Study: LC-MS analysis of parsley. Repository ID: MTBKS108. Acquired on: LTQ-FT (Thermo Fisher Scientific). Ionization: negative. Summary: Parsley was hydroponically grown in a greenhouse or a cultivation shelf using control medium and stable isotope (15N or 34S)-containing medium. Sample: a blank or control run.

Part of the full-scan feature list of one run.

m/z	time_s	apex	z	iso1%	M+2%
467.2324	6052	5.6e3	-	-	-
379.2443	6052	4.8e3	-	-	-
520.2164	6054	3.4e3	-	-	-
456.2636	6054	3.0e3	-	-	-
395.2391	6054	2.8e3	-	-	-
429.2448	6057	1.8e4	-	-	-
446.2427	6057	6.5e3	-	-	-
614.1600	6057	4.7e3	-	-	-
1381.8244	6057	3.6e3	-	-	-
560.7618	6057	2.8e3	-	-	-
690.9298	6060	4.5e3	-	-	-
496.3502	6060	3.8e3	-	-	-
1105.4703	6060	3.2e3	-	-	-
789.6314	6060	3.1e3	-	-	-
794.4784	6062	1.2e4	1	44	-
959.6887	6062	6.0e3	-	-	-
440.2871	6062	5.1e3	-	-	-
690.9415	6062	3.9e3	-	-	-
841.1337	6062	3.2e3	-	-	-
253.2538	6062	2.5e3	-	-	-
517.3480	6065	2.9e3	-	-	-
966.1327	6065	2.8e3	-	-	-
519.7149	6067	2.8e3	-	-	-
442.2664	6067	2.7e3	-	-	-
454.2744	6070	1.9e4	1	13	-
502.4967	6070	2.8e3	-	-	-
408.2687	6075	3.8e3	-	-	-
443.2243	6077	1.0e4	1	19	-
446.2424	6077	6.4e3	1	15	-
430.2481	6077	2.9e3	-	-	-
719.5689	6080	4.5e3	-	-	-
733.5482	6080	3.6e3	-	-	-
297.2437	6085	7.3e3	1	26	-
614.1851	6085	4.6e3	-	-	-
691.5190	6085	3.4e3	-	-	-
425.2401	6088	5.9e3	-	-	-
614.1771	6088	4.6e3	-	-	-
455.2777	6088	3.2e3	-	-	-
471.2647	6088	3.0e3	-	-	-
445.2211	6093	3.9e3	-	-	-
407.2656	6095	1.6e4	-	-	-
805.5103	6095	5.2e3	-	-	-
552.7731	6095	3.9e3	-	-	-
789.6709	6095	3.4e3	-	-	-
446.2425	6098	6.0e3	-	-	-
1079.7726	6101	8.4e3	-	-	-
1088.7991	6101	6.0e3	1	82	-
520.3405	6101	3.2e3	-	-	-
544.2804	6106	3.3e3	-	-	-
517.2250	6106	3.2e3	-	-	-
563.8379	6108	7.6e3	-	-	-
751.7769	6108	4.9e3	-	-	-
674.4885	6108	4.6e3	-	-	-
519.9645	6108	3.3e3	-	-	-
671.9684	6108	2.8e3	-	-	-
921.2579	6108	2.6e3	-	-	-
454.2741	6111	1.9e4	-	-	-
481.1365	6114	4.1e3	-	-	-
483.7245	6114	3.5e3	-	-	-
518.8403	6114	3.5e3	-	-	-
351.2308	6114	2.7e3	-	-	-
957.8365	6116	1.0e4	1	72	20
425.2136	6116	3.6e3	-	-	-
804.5071	6119	1.1e4	-	-	-
690.9358	6119	4.1e3	-	-	-
471.2650	6119	4.0e3	-	-	-
455.2787	6119	3.7e3	-	-	-
518.0931	6119	3.1e3	-	-	-
789.6378	6119	2.7e3	-	-	-
315.2542	6121	3.7e4	1	16	-
723.5271	6121	2.8e4	1	38	-
519.2148	6121	6.8e3	-	-	-
253.2539	6121	6.0e3	-	-	-
408.2689	6121	4.2e3	-	-	-
610.5707	6121	3.3e3	-	-	-
1105.4811	6121	3.1e3	-	-	-
479.8528	6121	3.0e3	-	-	-
845.0854	6121	3.0e3	-	-	-
361.2599	6121	2.8e3	-	-	-
701.5583	6121	2.8e3	-	-	-
633.2913	6124	4.2e3	-	-	-
1105.5069	6124	3.3e3	-	-	-
836.4798	6124	2.6e3	1	59	-
471.2643	6126	4.8e3	-	-	-
463.2742	6126	2.7e3	-	-	-
408.2686	6129	3.3e3	-	-	-
747.5274	6129	2.8e3	-	-	-
442.2664	6132	2.6e3	-	-	-
471.2739	6134	5.4e3	-	-	-
690.9499	6137	5.0e3	-	-	-
449.3129	6137	4.6e3	-	-	-
552.7624	6137	4.5e3	-	-	-
741.5305	6137	3.5e3	-	-	-
1117.7589	6139	3.1e3	-	-	-
446.2429	6142	9.7e3	1	11	-
519.3370	6142	4.6e3	-	-	-
479.3233	6142	3.0e3	-	-	-
613.6958	6142	2.9e3	-	-	-
502.5114	6142	2.8e3	-	-	-
407.2657	6144	1.9e4	-	-	-
562.0761	6150	5.3e3	-	-	-
518.4665	6150	3.6e3	-	-	-
643.3198	6150	2.8e3	-	-	-
453.2710	6152	1.3e5	1	17	-
583.3530	6152	9.0e3	-	-	-
451.2920	6152	6.4e3	1	30	-
516.9761	6152	5.8e3	-	-	-
576.3253	6152	2.7e3	-	-	-
614.1506	6155	5.2e3	-	-	-
408.2688	6155	3.8e3	-	-	-
552.7412	6155	3.7e3	-	-	-
765.5569	6157	7.2e3	-	-	-
703.5744	6157	2.6e3	-	-	-
443.2422	6160	1.7e5	-	-	-
573.3242	6160	2.8e4	-	-	-
407.2837	6160	1.3e4	1	26	-
399.2520	6160	1.1e4	-	-	-
446.2423	6160	8.7e3	-	-	-
505.3756	6160	7.8e3	-	-	-
552.7342	6160	3.7e3	-	-	-
662.5489	6160	3.2e3	-	-	-
442.2660	6160	2.7e3	-	-	-
397.2548	6163	3.8e4	-	-	-
575.3213	6163	1.1e4	-	-	-
455.2682	6163	7.2e3	-	-	-
345.2650	6163	6.4e3	1	21	-
796.4743	6163	4.6e3	-	-	-
505.2066	6163	3.5e3	-	-	-
455.2776	6163	3.3e3	-	-	-
445.2479	6163	2.9e3	-	-	-
707.5327	6165	4.7e4	1	35	-
439.2839	6165	3.0e4	1	22	35
941.8419	6165	2.3e4	1	65	19
755.5279	6165	8.2e3	-	-	-
761.5984	6165	4.4e3	-	-	-
299.2593	6168	4.7e4	1	17	-
661.5453	6168	8.7e3	-	-	-
503.2095	6168	6.9e3	-	-	-
469.2946	6168	3.7e3	-	-	-
675.5245	6168	3.5e3	-	-	-
1381.8410	6168	3.4e3	-	-	-
843.5351	6168	3.0e3	-	-	-
424.2741	6170	4.4e3	-	-	-
367.2470	6170	3.2e3	-	-	-
501.2847	6170	2.9e3	-	-	-
445.2395	6173	6.1e4	-	-	-
513.3031	6173	6.3e3	1	21	-
519.2587	6175	7.5e3	1	19	55
408.2688	6175	3.8e3	-	-	-
518.2659	6175	3.7e3	-	-	-
447.2365	6175	3.4e3	-	-	-
847.0763	6175	3.3e3	-	-	-
495.3468	6178	2.7e4	1	23	-
454.2744	6178	2.2e4	1	14	-
709.5400	6178	9.9e3	1	39	-
527.2905	6178	6.5e3	-	-	-
614.1600	6178	3.7e3	-	-	-
757.5243	6178	3.6e3	-	-	-
747.5464	6178	2.8e3	1	51	-
446.2429	6181	9.8e3	-	-	-
552.7484	6183	4.2e3	-	-	-
756.5311	6183	3.7e3	-	-	-
530.2286	6183	2.6e3	-	-	-
614.1785	6186	5.1e3	-	-	-
690.9495	6186	4.4e3	-	-	-
766.5598	6186	4.0e3	-	-	-
552.7609	6186	3.9e3	-	-	-
472.2585	6186	3.3e3	-	-	-
497.3439	6188	8.6e3	1	29	-
690.9287	6188	4.9e3	-	-	-
440.2870	6191	5.5e3	-	-	-
442.2666	6191	3.5e3	-	-	-
711.5367	6194	3.3e3	-	-	-
445.2468	6194	3.0e3	-	-	-
601.3476	6194	2.6e3	-	-	-
614.1679	6196	4.5e3	-	-	-
354.3016	6196	3.3e3	-	-	-
446.2430	6199	9.2e3	-	-	-
440.2873	6199	5.7e3	-	-	-
1381.8121	6201	3.1e3	-	-	-
574.3288	6204	5.2e3	-	-	-
614.1572	6204	5.1e3	-	-	-
408.2687	6204	3.3e3	-	-	-
789.6251	6204	3.2e3	-	-	-
1105.4652	6204	3.1e3	-	-	-
689.5743	6207	6.1e3	-	-	-
470.2616	6209	4.5e4	-	-	-
454.2747	6209	2.0e4	1	10	9
517.2616	6209	1.7e4	-	-	-
521.2594	6209	6.3e3	1	28	-
513.2383	6212	7.0e3	1	15	-
444.2459	6215	2.5e4	-	-	-
511.2302	6215	4.0e3	-	-	-
471.2653	6217	6.7e3	-	-	-
408.2691	6217	4.2e3	-	-	-
552.7318	6217	3.6e3	-	-	-
466.3032	6217	2.6e3	-	-	-
515.3003	6220	2.6e3	-	-	-
690.9091	6223	3.9e3	-	-	-
442.2664	6223	2.6e3	-	-	-
